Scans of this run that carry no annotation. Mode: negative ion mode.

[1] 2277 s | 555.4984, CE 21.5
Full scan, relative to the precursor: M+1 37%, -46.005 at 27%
```
Peak: 91.0209, Intensity: 0.02
Peak: 93.0162, Intensity: 0.01
Peak: 152.1854, Intensity: 0.02
Peak: 172.8961, Intensity: 0.01
Peak: 212.2541, Intensity: 0.01
Peak: 256.9216, Intensity: 0.01
Peak: 393.8785, Intensity: 0.02
Peak: 463.4526, Intensity: 0.05
Peak: 511.2682, Intensity: 0.02
Peak: 555.4979, Intensity: 1.00
```

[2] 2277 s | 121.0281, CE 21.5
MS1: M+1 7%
```
Peak: 53.0126, Intensity: 0.03
Peak: 64.9623, Intensity: 0.02
Peak: 94.0283, Intensity: 0.04
Peak: 121.0281, Intensity: 1.00
```

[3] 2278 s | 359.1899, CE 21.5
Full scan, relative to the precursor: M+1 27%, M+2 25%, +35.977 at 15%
```
Peak: 108.0790, Intensity: 0.21
Peak: 112.9842, Intensity: 0.63
Peak: 120.0434, Intensity: 0.21
Peak: 120.9040, Intensity: 0.21
Peak: 233.1660, Intensity: 1.00
Peak: 306.9418, Intensity: 0.24
Peak: 312.6815, Intensity: 0.24
```

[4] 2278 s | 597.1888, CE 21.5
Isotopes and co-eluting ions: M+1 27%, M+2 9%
```
Peak: 52.9947, Intensity: 0.03
Peak: 76.0663, Intensity: 0.03
Peak: 91.0205, Intensity: 0.06
Peak: 100.9321, Intensity: 0.17
Peak: 112.9843, Intensity: 0.19
Peak: 115.9194, Intensity: 0.51
Peak: 158.9744, Intensity: 1.00
Peak: 283.2780, Intensity: 0.04
Peak: 284.1511, Intensity: 0.04
Peak: 413.1027, Intensity: 0.03
Peak: 498.0227, Intensity: 0.03
Peak: 523.9547, Intensity: 0.03
```

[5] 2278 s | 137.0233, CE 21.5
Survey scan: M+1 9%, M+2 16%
```
Peak: 93.0331, Intensity: 1.00
Peak: 93.0444, Intensity: 0.13
Peak: 98.0263, Intensity: 0.08
Peak: 108.0204, Intensity: 0.18
Peak: 137.0232, Intensity: 0.86
```

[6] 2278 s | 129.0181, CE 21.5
```
Peak: 61.9868, Intensity: 0.24
Peak: 70.5471, Intensity: 1.00
Peak: 76.4322, Intensity: 0.13
Peak: 85.0279, Intensity: 0.65
Peak: 129.0181, Intensity: 0.56
```

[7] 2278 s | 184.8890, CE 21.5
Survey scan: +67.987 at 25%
```
Peak: 123.0803, Intensity: 0.05
Peak: 140.8989, Intensity: 0.70
Peak: 141.0908, Intensity: 0.38
Peak: 156.8938, Intensity: 1.00
Peak: 184.8887, Intensity: 0.21
```

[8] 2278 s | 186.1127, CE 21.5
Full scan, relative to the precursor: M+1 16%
```
Peak: 75.9923, Intensity: 0.02
Peak: 99.9242, Intensity: 0.05
Peak: 112.9844, Intensity: 0.03
Peak: 125.0958, Intensity: 0.56
Peak: 142.8972, Intensity: 0.18
Peak: 158.8921, Intensity: 0.33
Peak: 186.1126, Intensity: 1.00
```

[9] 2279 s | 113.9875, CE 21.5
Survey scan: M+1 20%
```
Peak: 57.0330, Intensity: 0.04
Peak: 59.0488, Intensity: 0.06
Peak: 68.9943, Intensity: 1.00
Peak: 69.9976, Intensity: 0.88
Peak: 113.9876, Intensity: 0.17
```

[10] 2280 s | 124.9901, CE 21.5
```
Peak: 96.9587, Intensity: 1.00
Peak: 124.9900, Intensity: 0.65
```

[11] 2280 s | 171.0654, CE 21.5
```
Peak: 56.9074, Intensity: 0.06
Peak: 68.9941, Intensity: 0.11
Peak: 71.0639, Intensity: 0.08
Peak: 71.0698, Intensity: 0.22
Peak: 71.0738, Intensity: 0.14
Peak: 74.9603, Intensity: 0.25
Peak: 76.9560, Intensity: 0.57
Peak: 102.9555, Intensity: 0.13
Peak: 109.0645, Intensity: 0.09
Peak: 112.9841, Intensity: 1.00
Peak: 117.0072, Intensity: 0.07
Peak: 127.0753, Intensity: 0.70
Peak: 127.1109, Intensity: 0.08
Peak: 171.0656, Intensity: 0.44
```

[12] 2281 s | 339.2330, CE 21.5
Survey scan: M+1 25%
```
Peak: 163.1115, Intensity: 0.04
Peak: 339.2329, Intensity: 1.00
```

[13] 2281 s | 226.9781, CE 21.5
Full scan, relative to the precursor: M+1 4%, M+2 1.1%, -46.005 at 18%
```
Peak: 68.9942, Intensity: 0.08
Peak: 112.9842, Intensity: 1.00
```

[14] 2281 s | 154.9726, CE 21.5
```
Peak: 58.9899, Intensity: 0.11
Peak: 60.9856, Intensity: 0.27
Peak: 68.9942, Intensity: 0.20
Peak: 101.0370, Intensity: 0.03
Peak: 112.9842, Intensity: 1.00
Peak: 154.9728, Intensity: 0.02
```

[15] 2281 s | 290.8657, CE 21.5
```
Peak: 164.8881, Intensity: 0.15
Peak: 258.8757, Intensity: 1.00
Peak: 290.8664, Intensity: 0.03
```

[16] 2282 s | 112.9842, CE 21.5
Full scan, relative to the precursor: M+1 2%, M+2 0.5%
```
Peak: 68.9266, Intensity: 0.06
Peak: 68.9942, Intensity: 1.00
Peak: 112.9842, Intensity: 0.09
```

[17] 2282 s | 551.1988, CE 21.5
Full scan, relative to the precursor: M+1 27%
```
Peak: 68.9942, Intensity: 0.11
Peak: 112.9842, Intensity: 1.00
```

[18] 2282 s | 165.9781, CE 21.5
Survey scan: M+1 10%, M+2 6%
```
Peak: 69.9403, Intensity: 0.02
Peak: 69.9444, Intensity: 0.09
Peak: 74.0476, Intensity: 0.01
Peak: 77.0410, Intensity: 0.01
Peak: 96.1349, Intensity: 0.01
Peak: 122.0315, Intensity: 0.01
Peak: 138.0180, Intensity: 0.01
Peak: 165.9780, Intensity: 1.00
```

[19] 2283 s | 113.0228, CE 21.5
```
Peak: 68.9942, Intensity: 1.00
```

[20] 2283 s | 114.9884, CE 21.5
```
Peak: 68.9942, Intensity: 1.00
Peak: 69.9973, Intensity: 0.06
Peak: 71.0132, Intensity: 0.10
Peak: 88.0066, Intensity: 0.03
Peak: 97.9297, Intensity: 0.05
Peak: 99.9244, Intensity: 0.25
Peak: 114.9887, Intensity: 0.11
```

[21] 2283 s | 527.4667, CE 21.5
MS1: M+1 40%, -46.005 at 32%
```
Peak: 52.9744, Intensity: 0.01
Peak: 78.9176, Intensity: 0.01
Peak: 91.0203, Intensity: 0.02
Peak: 93.0164, Intensity: 0.02
Peak: 112.9841, Intensity: 0.03
Peak: 125.0485, Intensity: 0.01
Peak: 212.9109, Intensity: 0.03
Peak: 215.9323, Intensity: 0.01
Peak: 241.9132, Intensity: 0.05
Peak: 435.4179, Intensity: 0.02
Peak: 527.4662, Intensity: 1.00
```

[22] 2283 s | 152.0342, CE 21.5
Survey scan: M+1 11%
```
Peak: 108.0442, Intensity: 0.03
Peak: 109.0285, Intensity: 0.03
Peak: 120.8948, Intensity: 0.03
Peak: 122.0357, Intensity: 0.06
Peak: 152.0342, Intensity: 1.00
```

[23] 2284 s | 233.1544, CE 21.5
```
Peak: 112.9839, Intensity: 0.08
Peak: 138.9989, Intensity: 0.23
Peak: 144.9516, Intensity: 0.02
Peak: 157.8844, Intensity: 0.07
Peak: 158.8829, Intensity: 0.04
Peak: 158.8923, Intensity: 0.07
Peak: 159.8927, Intensity: 0.09
Peak: 176.9409, Intensity: 0.02
Peak: 188.9422, Intensity: 0.07
Peak: 200.8659, Intensity: 0.05
Peak: 200.9393, Intensity: 0.31
Peak: 201.8647, Intensity: 0.03
Peak: 201.9402, Intensity: 0.30
Peak: 233.1521, Intensity: 1.00
```

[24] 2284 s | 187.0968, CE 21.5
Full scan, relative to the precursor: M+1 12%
```
Peak: 59.0122, Intensity: 0.02
Peak: 99.9242, Intensity: 0.07
Peak: 112.9843, Intensity: 0.02
Peak: 115.9195, Intensity: 0.03
Peak: 125.0959, Intensity: 0.42
Peak: 126.0993, Intensity: 0.04
Peak: 141.1276, Intensity: 0.02
Peak: 142.8972, Intensity: 0.20
Peak: 143.1060, Intensity: 0.02
Peak: 143.8978, Intensity: 0.23
Peak: 158.8921, Intensity: 0.29
Peak: 159.8927, Intensity: 0.36
Peak: 169.0871, Intensity: 0.02
Peak: 187.0969, Intensity: 1.00
```

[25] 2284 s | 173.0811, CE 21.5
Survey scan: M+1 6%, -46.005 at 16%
```
Peak: 55.9917, Intensity: 0.03
Peak: 57.0329, Intensity: 0.04
Peak: 59.0123, Intensity: 0.09
Peak: 65.0024, Intensity: 0.03
Peak: 76.9575, Intensity: 0.05
Peak: 78.9531, Intensity: 0.08
Peak: 111.0802, Intensity: 0.46
Peak: 112.9842, Intensity: 0.16
Peak: 127.1115, Intensity: 0.05
Peak: 129.0906, Intensity: 0.07
Peak: 155.8862, Intensity: 0.06
Peak: 156.8941, Intensity: 0.07
Peak: 173.0810, Intensity: 1.00
```

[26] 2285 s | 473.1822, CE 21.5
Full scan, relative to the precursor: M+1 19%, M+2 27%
```
Peak: 62.1440, Intensity: 0.03
Peak: 67.3234, Intensity: 0.03
Peak: 68.9943, Intensity: 0.09
Peak: 70.8050, Intensity: 0.16
Peak: 70.8088, Intensity: 0.06
Peak: 71.8698, Intensity: 0.03
Peak: 72.2370, Intensity: 0.03
Peak: 91.7411, Intensity: 0.03
Peak: 112.9843, Intensity: 1.00
Peak: 203.7393, Intensity: 0.03
Peak: 363.6538, Intensity: 0.03
```

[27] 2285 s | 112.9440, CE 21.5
```
Peak: 68.9942, Intensity: 1.00
Peak: 69.0437, Intensity: 0.03
```

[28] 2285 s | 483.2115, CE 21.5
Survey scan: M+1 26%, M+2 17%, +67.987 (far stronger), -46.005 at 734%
```
Peak: 81.9576, Intensity: 0.17
Peak: 112.9841, Intensity: 0.92
Peak: 115.9188, Intensity: 0.38
Peak: 158.9747, Intensity: 1.00
Peak: 280.8459, Intensity: 0.21
Peak: 377.0011, Intensity: 0.21
Peak: 417.5075, Intensity: 0.23
```

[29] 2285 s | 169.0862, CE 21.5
```
Peak: 63.9145, Intensity: 0.06
Peak: 71.0487, Intensity: 0.12
Peak: 71.0692, Intensity: 0.19
Peak: 71.0734, Intensity: 0.11
Peak: 71.0765, Intensity: 0.08
Peak: 71.1020, Intensity: 0.07
Peak: 97.0644, Intensity: 0.13
Peak: 125.0595, Intensity: 0.07
Peak: 125.0958, Intensity: 1.00
Peak: 134.8639, Intensity: 0.06
Peak: 169.0860, Intensity: 0.50
```

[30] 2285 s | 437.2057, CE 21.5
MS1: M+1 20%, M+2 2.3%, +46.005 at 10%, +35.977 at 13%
```
Peak: 68.9942, Intensity: 0.10
Peak: 70.3991, Intensity: 0.02
Peak: 112.9842, Intensity: 1.00
```

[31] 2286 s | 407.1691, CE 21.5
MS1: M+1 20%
```
Peak: 53.9562, Intensity: 0.03
Peak: 68.9941, Intensity: 0.05
Peak: 112.9842, Intensity: 1.00
Peak: 186.9631, Intensity: 0.03
```

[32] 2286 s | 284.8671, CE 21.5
```
Peak: 69.0104, Intensity: 0.49
Peak: 69.0146, Intensity: 0.13
Peak: 112.9842, Intensity: 0.10
Peak: 158.8890, Intensity: 0.14
Peak: 252.8770, Intensity: 1.00
```

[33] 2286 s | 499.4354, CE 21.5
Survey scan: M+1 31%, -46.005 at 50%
```
Peak: 112.9842, Intensity: 0.14
Peak: 243.1243, Intensity: 0.03
Peak: 356.7906, Intensity: 0.02
Peak: 407.3876, Intensity: 0.03
Peak: 499.4350, Intensity: 1.00
```

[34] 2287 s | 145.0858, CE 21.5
```
Peak: 60.9764, Intensity: 0.04
Peak: 83.0488, Intensity: 0.38
Peak: 99.0799, Intensity: 0.21
Peak: 99.9245, Intensity: 0.09
Peak: 100.9322, Intensity: 0.38
Peak: 101.0593, Intensity: 0.43
Peak: 115.9193, Intensity: 1.00
Peak: 116.9198, Intensity: 0.05
Peak: 116.9275, Intensity: 0.05
Peak: 139.0648, Intensity: 0.04
Peak: 145.0859, Intensity: 0.32
```

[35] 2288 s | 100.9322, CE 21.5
```
Peak: 80.9478, Intensity: 0.03
Peak: 100.9321, Intensity: 1.00
```

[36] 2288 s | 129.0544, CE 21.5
```
Peak: 61.9868, Intensity: 0.39
Peak: 85.0280, Intensity: 1.00
Peak: 101.0233, Intensity: 0.30
Peak: 129.0542, Intensity: 0.23
```

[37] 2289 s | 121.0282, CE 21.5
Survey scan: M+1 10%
```
Peak: 50.5061, Intensity: 0.03
Peak: 50.6056, Intensity: 0.02
Peak: 56.3099, Intensity: 0.03
Peak: 65.6523, Intensity: 0.03
Peak: 69.3882, Intensity: 0.15
Peak: 69.3925, Intensity: 0.25
Peak: 86.3316, Intensity: 0.03
Peak: 89.4509, Intensity: 0.02
Peak: 94.0280, Intensity: 0.04
Peak: 97.2647, Intensity: 0.03
Peak: 97.2703, Intensity: 0.03
Peak: 121.0281, Intensity: 1.00
```

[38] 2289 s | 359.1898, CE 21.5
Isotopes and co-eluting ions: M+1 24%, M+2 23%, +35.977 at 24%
```
Peak: 112.9839, Intensity: 0.88
Peak: 132.8560, Intensity: 0.27
Peak: 233.1656, Intensity: 1.00
Peak: 295.1824, Intensity: 0.61
Peak: 315.0517, Intensity: 0.34
```

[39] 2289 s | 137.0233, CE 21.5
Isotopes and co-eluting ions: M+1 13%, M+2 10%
```
Peak: 63.9206, Intensity: 0.07
Peak: 93.0331, Intensity: 1.00
Peak: 93.0441, Intensity: 0.16
Peak: 108.0201, Intensity: 0.20
Peak: 137.0235, Intensity: 1.00
```

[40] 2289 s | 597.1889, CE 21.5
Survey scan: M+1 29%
```
Peak: 91.0207, Intensity: 0.06
Peak: 100.9323, Intensity: 0.16
Peak: 112.9843, Intensity: 0.14
Peak: 115.9194, Intensity: 0.46
Peak: 133.0670, Intensity: 0.04
Peak: 147.9989, Intensity: 0.03
Peak: 157.8192, Intensity: 0.03
Peak: 158.9744, Intensity: 1.00
Peak: 272.8719, Intensity: 0.03
Peak: 358.0984, Intensity: 0.04
Peak: 398.8842, Intensity: 0.03
Peak: 405.2740, Intensity: 0.03
Peak: 561.9057, Intensity: 0.04
```

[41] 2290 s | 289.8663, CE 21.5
```
Peak: 137.9000, Intensity: 0.03
Peak: 163.8887, Intensity: 0.11
Peak: 257.8763, Intensity: 1.00
```

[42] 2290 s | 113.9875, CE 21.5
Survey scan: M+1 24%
```
Peak: 57.0329, Intensity: 0.03
Peak: 59.0487, Intensity: 0.06
Peak: 68.9942, Intensity: 1.00
Peak: 69.9976, Intensity: 0.82
Peak: 113.9876, Intensity: 0.18
```

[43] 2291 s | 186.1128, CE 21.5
```
Peak: 75.0071, Intensity: 0.03
Peak: 99.9245, Intensity: 0.02
Peak: 107.8971, Intensity: 0.02
Peak: 112.9842, Intensity: 0.03
Peak: 125.0959, Intensity: 0.50
Peak: 142.8969, Intensity: 0.17
Peak: 158.8923, Intensity: 0.29
Peak: 186.1127, Intensity: 1.00
```

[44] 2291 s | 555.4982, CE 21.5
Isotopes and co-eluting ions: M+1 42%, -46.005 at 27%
```
Peak: 50.9275, Intensity: 0.01
Peak: 50.9567, Intensity: 0.01
Peak: 91.0207, Intensity: 0.02
Peak: 93.0161, Intensity: 0.02
Peak: 316.3303, Intensity: 0.01
Peak: 333.4071, Intensity: 0.02
Peak: 463.4522, Intensity: 0.04
Peak: 555.4977, Intensity: 1.00
```

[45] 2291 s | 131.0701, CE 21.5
```
Peak: 85.0645, Intensity: 0.34
Peak: 87.0436, Intensity: 1.00
Peak: 107.0895, Intensity: 0.10
Peak: 113.0227, Intensity: 0.18
Peak: 113.9246, Intensity: 0.24
Peak: 131.0701, Intensity: 0.85
```

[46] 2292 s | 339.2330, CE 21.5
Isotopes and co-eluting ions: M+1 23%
```
Peak: 163.1115, Intensity: 0.04
Peak: 339.2330, Intensity: 1.00
```

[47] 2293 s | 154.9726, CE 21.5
```
Peak: 58.9900, Intensity: 0.12
Peak: 60.9856, Intensity: 0.31
Peak: 68.9942, Intensity: 0.17
Peak: 101.0370, Intensity: 0.02
Peak: 112.9842, Intensity: 1.00
Peak: 154.9723, Intensity: 0.03
```

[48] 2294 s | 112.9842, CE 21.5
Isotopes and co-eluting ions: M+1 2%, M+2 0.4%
```
Peak: 59.0487, Intensity: 0.02
Peak: 68.9249, Intensity: 0.03
Peak: 68.9291, Intensity: 0.02
Peak: 68.9943, Intensity: 1.00
Peak: 112.9843, Intensity: 0.09
```

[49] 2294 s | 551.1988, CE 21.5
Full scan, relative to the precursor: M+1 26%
```
Peak: 68.9942, Intensity: 0.11
Peak: 112.9842, Intensity: 1.00
```

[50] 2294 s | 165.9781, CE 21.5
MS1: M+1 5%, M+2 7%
```
Peak: 57.9744, Intensity: 0.01
Peak: 122.0239, Intensity: 0.01
Peak: 131.0873, Intensity: 0.01
Peak: 134.0056, Intensity: 0.01
Peak: 161.9614, Intensity: 0.01
Peak: 165.9781, Intensity: 1.00
```

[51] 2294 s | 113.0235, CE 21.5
```
Peak: 59.0487, Intensity: 0.02
Peak: 68.9942, Intensity: 1.00
```

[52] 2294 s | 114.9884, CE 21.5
```
Peak: 53.9930, Intensity: 0.03
Peak: 57.0332, Intensity: 0.04
Peak: 59.0122, Intensity: 0.04
Peak: 68.9943, Intensity: 1.00
Peak: 71.0123, Intensity: 0.08
Peak: 74.0936, Intensity: 0.03
Peak: 97.9299, Intensity: 0.05
Peak: 99.9244, Intensity: 0.21
Peak: 114.9885, Intensity: 0.09
```

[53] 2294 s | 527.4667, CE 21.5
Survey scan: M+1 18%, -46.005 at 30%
```
Peak: 70.9643, Intensity: 0.05
Peak: 91.0205, Intensity: 0.02
Peak: 112.9844, Intensity: 0.03
Peak: 206.7973, Intensity: 0.01
Peak: 212.9104, Intensity: 0.02
Peak: 228.1290, Intensity: 0.01
Peak: 241.9136, Intensity: 0.03
Peak: 435.4219, Intensity: 0.03
Peak: 511.4438, Intensity: 0.02
Peak: 527.4665, Intensity: 1.00
```

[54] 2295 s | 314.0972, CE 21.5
```
Peak: 62.0451, Intensity: 0.03
Peak: 69.9400, Intensity: 0.11
Peak: 69.9443, Intensity: 0.21
Peak: 71.9179, Intensity: 0.03
Peak: 75.0072, Intensity: 0.04
Peak: 105.1118, Intensity: 0.03
Peak: 112.9842, Intensity: 1.00
Peak: 117.0869, Intensity: 0.03
Peak: 136.8662, Intensity: 0.03
Peak: 269.9813, Intensity: 0.05
```

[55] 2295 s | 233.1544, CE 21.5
```
Peak: 112.9842, Intensity: 0.07
Peak: 137.0031, Intensity: 0.02
Peak: 138.9988, Intensity: 0.26
Peak: 144.9513, Intensity: 0.02
Peak: 157.8847, Intensity: 0.08
Peak: 158.8830, Intensity: 0.03
Peak: 158.8922, Intensity: 0.06
Peak: 159.8928, Intensity: 0.08
Peak: 188.9418, Intensity: 0.08
Peak: 200.8656, Intensity: 0.05
Peak: 200.9394, Intensity: 0.34
Peak: 201.8646, Intensity: 0.05
Peak: 201.9403, Intensity: 0.29
Peak: 233.1549, Intensity: 1.00
```

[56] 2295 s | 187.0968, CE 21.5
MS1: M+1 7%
```
Peak: 97.0641, Intensity: 0.02
Peak: 99.9242, Intensity: 0.07
Peak: 100.9320, Intensity: 0.02
Peak: 115.9193, Intensity: 0.03
Peak: 125.0959, Intensity: 0.43
Peak: 126.0991, Intensity: 0.02
Peak: 142.8972, Intensity: 0.18
Peak: 142.9434, Intensity: 0.02
Peak: 143.0698, Intensity: 0.03
Peak: 143.8978, Intensity: 0.20
Peak: 158.8920, Intensity: 0.30
Peak: 159.8929, Intensity: 0.31
Peak: 169.0861, Intensity: 0.02
Peak: 187.0969, Intensity: 1.00
```

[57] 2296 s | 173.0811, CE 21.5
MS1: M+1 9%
```
Peak: 57.0330, Intensity: 0.03
Peak: 59.0123, Intensity: 0.10
Peak: 74.0592, Intensity: 0.03
Peak: 76.9575, Intensity: 0.04
Peak: 78.9531, Intensity: 0.10
Peak: 109.8996, Intensity: 0.03
Peak: 111.0802, Intensity: 0.52
Peak: 112.9840, Intensity: 0.12
Peak: 127.1118, Intensity: 0.05
Peak: 129.0907, Intensity: 0.05
Peak: 154.0701, Intensity: 0.03
Peak: 155.8858, Intensity: 0.04
Peak: 156.8939, Intensity: 0.07
Peak: 173.0810, Intensity: 1.00
```

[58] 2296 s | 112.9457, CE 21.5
```
Peak: 59.0487, Intensity: 0.02
Peak: 68.9942, Intensity: 1.00
```

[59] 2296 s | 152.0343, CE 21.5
```
Peak: 69.0649, Intensity: 0.46
Peak: 108.0440, Intensity: 0.03
Peak: 109.1123, Intensity: 0.02
Peak: 122.0359, Intensity: 0.05
Peak: 126.1003, Intensity: 0.02
Peak: 152.0342, Intensity: 1.00
```

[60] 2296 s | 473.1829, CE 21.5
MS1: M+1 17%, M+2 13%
```
Peak: 66.0756, Intensity: 0.03
Peak: 68.9942, Intensity: 0.08
Peak: 112.9842, Intensity: 1.00
Peak: 148.9817, Intensity: 0.03
Peak: 259.2893, Intensity: 0.03
Peak: 324.1508, Intensity: 0.03
```

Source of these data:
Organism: Solanum lycopersicum
Mass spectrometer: Thermo Q Exactive Plus Orbitrap
Preparation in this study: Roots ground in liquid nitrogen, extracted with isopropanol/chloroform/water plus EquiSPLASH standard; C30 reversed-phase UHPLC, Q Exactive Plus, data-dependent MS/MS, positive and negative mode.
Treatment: hypoxia (48 h waterlogging)
Strain: Moneymaker
Material: roots
Method: C30 reversed phase, negative mode
Extract: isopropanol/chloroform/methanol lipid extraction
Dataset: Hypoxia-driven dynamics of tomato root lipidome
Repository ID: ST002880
